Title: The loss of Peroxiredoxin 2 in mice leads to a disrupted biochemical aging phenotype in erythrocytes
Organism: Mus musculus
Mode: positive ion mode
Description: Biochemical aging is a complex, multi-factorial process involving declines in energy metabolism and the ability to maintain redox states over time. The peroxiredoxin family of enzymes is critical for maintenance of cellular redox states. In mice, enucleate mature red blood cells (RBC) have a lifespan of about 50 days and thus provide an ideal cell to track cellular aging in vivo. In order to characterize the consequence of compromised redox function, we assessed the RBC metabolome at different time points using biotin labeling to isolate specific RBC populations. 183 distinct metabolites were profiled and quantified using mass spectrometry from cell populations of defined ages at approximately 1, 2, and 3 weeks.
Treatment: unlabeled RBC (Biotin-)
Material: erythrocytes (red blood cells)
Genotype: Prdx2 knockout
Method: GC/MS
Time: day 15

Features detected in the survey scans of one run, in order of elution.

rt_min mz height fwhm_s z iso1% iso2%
3.02 283.1 8.5e4 1 - - -
3.03 202.6 1.6e5 1 - - -
3.03 282.0 8.8e4 5 - - -
3.04 184.6 1.4e5 1 - - -
3.04 282.4 9.0e4 2 - - -
3.05 125.2 6.2e4 2 - - -
3.05 170.5 8.9e4 2 - - -
3.06 267.1 1.0e5 3 - - -
3.08 185.9 1.5e5 2 - - -
3.08 114.6 1.0e5 1 - - -
3.08 206.4 2.1e5 3 - - -
3.08 166.1 1.8e5 1 1 9 26
3.09 143.3 2.1e5 5 - - -
3.09 128.2 2.4e5 1 - - -
3.09 142.5 1.6e5 3 - - -
3.09 142.0 1.4e5 2 - - -
3.10 280.8 1.3e5 1 - - -
3.10 52.7 9.2e4 2 - - -
3.10 116.8 8.1e4 2 - - -
3.10 209.6 6.3e4 1 - - -
3.11 99.3 1.9e5 4 - - -
3.12 152.1 1.9e5 1 - - -
3.12 170.2 1.1e5 1 - - -
3.12 89.3 6.3e4 2 - - -
3.12 114.5 6.5e4 3 - - -
3.12 50.3 6.9e4 5 - - -
3.13 206.6 2.1e5 1 - - -
3.13 161.3 7.0e4 1 - - -
3.15 132.1 1.6e5 2 - - -
3.15 92.2 1.6e5 2 - - -
3.15 139.1 1.4e5 1 - - -
3.15 94.0 1.1e5 1 - - -
3.15 65.0 1.1e5 2 - - -
3.15 143.2 8.9e4 3 - - -
3.15 125.0 7.3e4 1 - - -
3.15 136.1 7.3e4 1 - - -
3.15 181.7 6.4e4 3 - - -
3.16 115.0 2.9e5 1 - - -
3.16 52.1 2.9e5 1 - - -
3.16 136.9 2.8e5 1 - - -
